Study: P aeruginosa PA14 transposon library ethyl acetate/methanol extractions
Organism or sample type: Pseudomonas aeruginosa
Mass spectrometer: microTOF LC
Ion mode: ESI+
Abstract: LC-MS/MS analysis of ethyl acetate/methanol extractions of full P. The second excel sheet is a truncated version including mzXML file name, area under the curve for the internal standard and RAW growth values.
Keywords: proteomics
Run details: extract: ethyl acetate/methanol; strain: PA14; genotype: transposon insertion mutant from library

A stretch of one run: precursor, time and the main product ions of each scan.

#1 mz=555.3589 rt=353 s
strong (>30%): 211.127 357.189 409.294
medium (5-30%): 169.049 260.171 268.158 286.185 300.198 351.150 354.335 358.189 385.224 410.300 411.197

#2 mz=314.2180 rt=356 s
strong (>30%): 312.365 314.215
medium (5-30%): 146.055 147.063 174.053 175.061 183.055 186.051 188.065 189.078 224.055 286.207 296.331 312.202

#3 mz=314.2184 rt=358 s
strong (>30%): 175.060 312.362
medium (5-30%): 146.056 147.059 174.050 176.060 182.074 186.055 188.073 189.070 246.227 270.198 271.772 312.188

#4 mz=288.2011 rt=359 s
strong (>30%): 175.060 186.050 187.054 188.069 286.180
medium (5-30%): 146.052 147.068 152.040 163.064 176.065 189.070 200.089 202.079 209.104

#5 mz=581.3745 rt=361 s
strong (>30%): 239.155 357.192 385.221 435.312
medium (5-30%): 169.044 211.124 237.149 240.163 241.161 292.157 337.069 411.237 431.355 512.274

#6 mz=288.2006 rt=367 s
strong (>30%): 175.061 186.053 188.067 286.178
medium (5-30%): 146.053 147.063 157.040 172.074 178.062 187.051 189.072 196.068 202.090 268.179

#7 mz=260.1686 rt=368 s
strong (>30%): 175.056 176.067
medium (5-30%): 119.060 130.064 146.059 159.060 188.068 189.063 203.092 214.158 258.153

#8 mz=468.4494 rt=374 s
strong (>30%): 311.295 368.353
medium (5-30%): 204.048 255.189 269.172 308.169 312.301 328.319 329.330 344.968 350.220 369.353 370.363 412.375

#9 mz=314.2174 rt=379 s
strong (>30%): 146.049 175.060
medium (5-30%): 147.052 172.066 176.062 186.049 188.071 202.076 226.073 228.099 232.200 273.213 312.363

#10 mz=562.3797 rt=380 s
strong (>30%): 163.144 181.157
medium (5-30%): 87.070 97.049 107.076 121.092 139.105 142.930 164.152 182.154 199.168 200.167 288.205 562.375

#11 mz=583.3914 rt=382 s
strong (>30%): 239.163 385.218 437.323
medium (5-30%): 123.107 187.055 199.132 211.129 267.198 270.188 275.101 286.178 298.215 368.355 438.329

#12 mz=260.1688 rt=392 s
strong (>30%): 175.057
medium (5-30%): 119.060 134.049 146.052 147.059 148.058 163.145 169.085 176.062 186.051 188.069 200.105 242.162 258.170

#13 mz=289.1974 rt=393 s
strong (>30%): 175.059 287.185 289.201
medium (5-30%): 146.054 159.052 160.066 172.074 176.065 184.065 186.053 187.062 188.070 189.072 286.188

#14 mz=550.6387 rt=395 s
strong (>30%): 133.054 211.081 244.160 298.348 491.357 511.279 548.287 548.645

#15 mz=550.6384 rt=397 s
strong (>30%): 550.634
medium (5-30%): 111.075 184.153 242.153 243.136 269.183 270.177 298.343 330.224 363.088 511.291 529.323 535.381 548.304

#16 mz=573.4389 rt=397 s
strong (>30%): 573.432
medium (5-30%): 173.088 188.066 214.121 270.188 272.203 273.105 286.176 288.195 298.225 345.134 517.888 529.279 556.378

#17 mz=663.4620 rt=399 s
strong (>30%): 383.138 439.206 495.269 496.275 551.326 607.395
medium (5-30%): 251.051 327.076 552.327 553.327 583.061 608.439 610.416 663.456

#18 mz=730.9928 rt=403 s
strong (>30%): 686.439 687.445
medium (5-30%): 509.710 685.431
weak (<5%): 509.307 668.241

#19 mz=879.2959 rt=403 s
strong (>30%): 172.110 471.105 473.103
medium (5-30%): 116.044 128.138 217.103 286.036 472.108 474.106

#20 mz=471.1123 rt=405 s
strong (>30%): 172.111
medium (5-30%): 116.043 173.112 187.149 208.082 286.034 287.038
weak (<5%): 202.130 288.027 427.393 437.373 469.384

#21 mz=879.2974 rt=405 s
strong (>30%): 471.104 473.103
medium (5-30%): 116.044 172.111 217.099 286.036 472.105 474.106 475.094

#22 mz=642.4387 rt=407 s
strong (>30%): 137.996 171.005 175.080 221.144 274.172 351.293 366.178 373.299 383.291 421.261 429.306 471.097 501.354 630.961

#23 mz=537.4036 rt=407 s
strong (>30%): 258.149 260.172 360.214 369.209
medium (5-30%): 182.082 191.163 327.022

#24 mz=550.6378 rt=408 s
strong (>30%): 107.972 111.068 296.338 298.342 483.434
medium (5-30%): 405.196 508.457

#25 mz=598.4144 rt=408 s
strong (>30%): 89.044 124.071 177.159 255.239 314.206 328.164 333.835 345.180 377.207 386.805 485.342 486.354 593.556 596.303

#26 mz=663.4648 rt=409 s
strong (>30%): 383.142 439.203 495.269 496.270 551.329
medium (5-30%): 327.073 384.142 440.208 552.330 607.393 608.397
weak (<5%): 328.080

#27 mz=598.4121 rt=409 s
strong (>30%): 89.047 124.079 144.083 177.110 283.172 346.816 349.194 378.229 414.305 454.086 463.341 471.333 523.136 596.491

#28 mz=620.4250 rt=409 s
strong (>30%): 620.416
medium (5-30%): 80.038 123.108 144.067 175.089 188.100 240.954 350.303 409.143 410.151 411.139 577.343 578.345 579.338

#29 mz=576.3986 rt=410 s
strong (>30%): 116.013 144.067 166.086 177.110 184.057 259.185 333.195 375.198 386.267 409.140 436.161 458.770 559.101 573.381

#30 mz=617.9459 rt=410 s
strong (>30%): 73.051 89.044 188.100 192.126 214.120 221.135 240.954 266.168 333.195 377.204 399.277 409.151 577.337 579.318

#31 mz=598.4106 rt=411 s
strong (>30%): 598.405
medium (5-30%): 596.299
weak (<5%): 144.076 177.111 188.118 309.189 333.173 378.243 421.245 471.363 498.287 509.265 531.349 537.301

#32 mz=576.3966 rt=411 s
strong (>30%): 89.039 99.089 116.020 133.084 166.093 259.176 289.159 305.078 378.206 423.346 445.190 485.387 507.274 544.302

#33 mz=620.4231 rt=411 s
strong (>30%): 620.418
medium (5-30%): 133.077 170.923 215.092 303.011 341.320 409.146 554.366 577.347 578.362 579.341

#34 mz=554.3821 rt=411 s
strong (>30%): 554.376
medium (5-30%): 229.154 550.645 551.643
weak (<5%): 89.045 289.170 298.347 311.299 327.220 330.051 363.854 472.304 551.393 552.633

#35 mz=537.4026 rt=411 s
strong (>30%): 117.052 155.058 286.186 369.260

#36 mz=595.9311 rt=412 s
strong (>30%): 45.919 133.077 177.111 258.150 421.237 485.317 543.375

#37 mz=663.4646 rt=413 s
strong (>30%): 383.142 439.205 495.269 551.328 552.334
medium (5-30%): 327.079 384.141 440.209 496.270 553.339 607.393 608.393
weak (<5%): 609.391

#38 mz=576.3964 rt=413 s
strong (>30%): 576.391
medium (5-30%): 240.953
weak (<5%): 80.038 222.950 281.979 385.267 445.303 463.852 537.287 557.116 571.317 573.987

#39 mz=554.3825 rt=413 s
strong (>30%): 554.376
medium (5-30%): 550.628 551.630
weak (<5%): 133.077 134.087 144.076 155.169 183.212 288.196 298.352 366.949 444.053 540.483 552.630

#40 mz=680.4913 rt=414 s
strong (>30%): 439.207 495.267 496.277 551.333 552.339 607.393 608.391
medium (5-30%): 327.082 383.148 384.152 440.212 461.206 663.463 664.468

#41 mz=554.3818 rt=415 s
strong (>30%): 551.630 554.379
medium (5-30%): 89.050 178.105 239.147 258.160 261.138 272.139 273.160 299.359 312.086 513.357 550.640 552.643

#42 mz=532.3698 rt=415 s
strong (>30%): 176.069 177.120 229.150 251.051 259.206 441.288 529.365 530.171

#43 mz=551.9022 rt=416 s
strong (>30%): 298.342 381.272 509.350
medium (5-30%): 258.150 260.171 272.202 274.172 418.311 516.959 550.250

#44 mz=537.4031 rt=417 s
strong (>30%): 537.395
medium (5-30%): 286.180 495.297
weak (<5%): 159.108 223.063 242.162 261.066 315.394 534.392

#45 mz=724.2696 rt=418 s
strong (>30%): 685.437
medium (5-30%): 495.270 683.231 684.237 686.443
weak (<5%): 607.391 685.228

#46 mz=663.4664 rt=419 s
strong (>30%): 383.143 439.206 495.268 551.330 607.393
medium (5-30%): 327.077 384.145 440.207 496.269 497.271 552.331 553.337 608.398
weak (<5%): 609.401

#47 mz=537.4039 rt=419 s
strong (>30%): 260.161 286.183 314.207 423.306 496.311

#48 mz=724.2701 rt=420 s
strong (>30%): 685.437 686.437
medium (5-30%): 495.266 607.385 683.230 684.238 685.236
weak (<5%): 551.328

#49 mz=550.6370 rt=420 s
strong (>30%): 550.630
medium (5-30%): 296.335 298.351
weak (<5%): 217.107 381.252

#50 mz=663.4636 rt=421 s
strong (>30%): 383.140 439.204 495.265 551.329
medium (5-30%): 327.077 384.145 440.210 496.270 497.275 552.331 607.392 608.391
weak (<5%): 307.112

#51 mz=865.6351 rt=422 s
strong (>30%): 865.622
medium (5-30%): 161.100 199.116 201.110 202.124 204.098 205.105 276.160 532.362 532.994 539.385

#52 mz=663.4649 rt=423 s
strong (>30%): 383.138 439.206 495.267 496.270 551.330 607.394
medium (5-30%): 307.109 327.080 384.145 440.205 497.271 552.335 608.396
weak (<5%): 663.459

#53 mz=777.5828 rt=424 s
strong (>30%): 777.574
medium (5-30%): 260.165 445.275 551.323
weak (<5%): 109.075 116.128 252.062 254.304 342.333 439.203 444.307 459.332 496.274 608.386

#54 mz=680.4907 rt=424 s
strong (>30%): 439.201 495.266 496.279 551.332 607.397 663.454
medium (5-30%): 383.138 384.145 440.209 552.334 553.335 608.393 664.464 677.485

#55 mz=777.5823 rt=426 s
strong (>30%): 777.579
medium (5-30%): 213.125 260.183 433.134 438.296 496.284 515.441 663.442 690.506

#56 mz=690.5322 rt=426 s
strong (>30%): 686.439 687.442 690.526
medium (5-30%): 663.452 685.444 687.142 688.446 688.916
weak (<5%): 177.112 421.317 687.881

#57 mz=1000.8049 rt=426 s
strong (>30%): 495.268 551.332 552.339 607.391 663.455 664.464
medium (5-30%): 338.348 439.204 496.270 553.331 571.211 608.397 609.387 665.461

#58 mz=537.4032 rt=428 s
strong (>30%): 537.397
medium (5-30%): 172.111
weak (<5%): 116.048 173.122 180.153 211.129 365.156 368.098 369.199 370.253 409.198 471.105 472.111 475.093

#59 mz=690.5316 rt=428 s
strong (>30%): 686.445 687.440 688.449 690.524
medium (5-30%): 161.109 287.147 329.230 344.933 365.985 399.980 537.441 656.074 684.155 685.456

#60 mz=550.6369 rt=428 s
strong (>30%): 550.630
medium (5-30%): 298.354 300.355
weak (<5%): 258.140 297.115 396.228 441.772 509.321 547.379
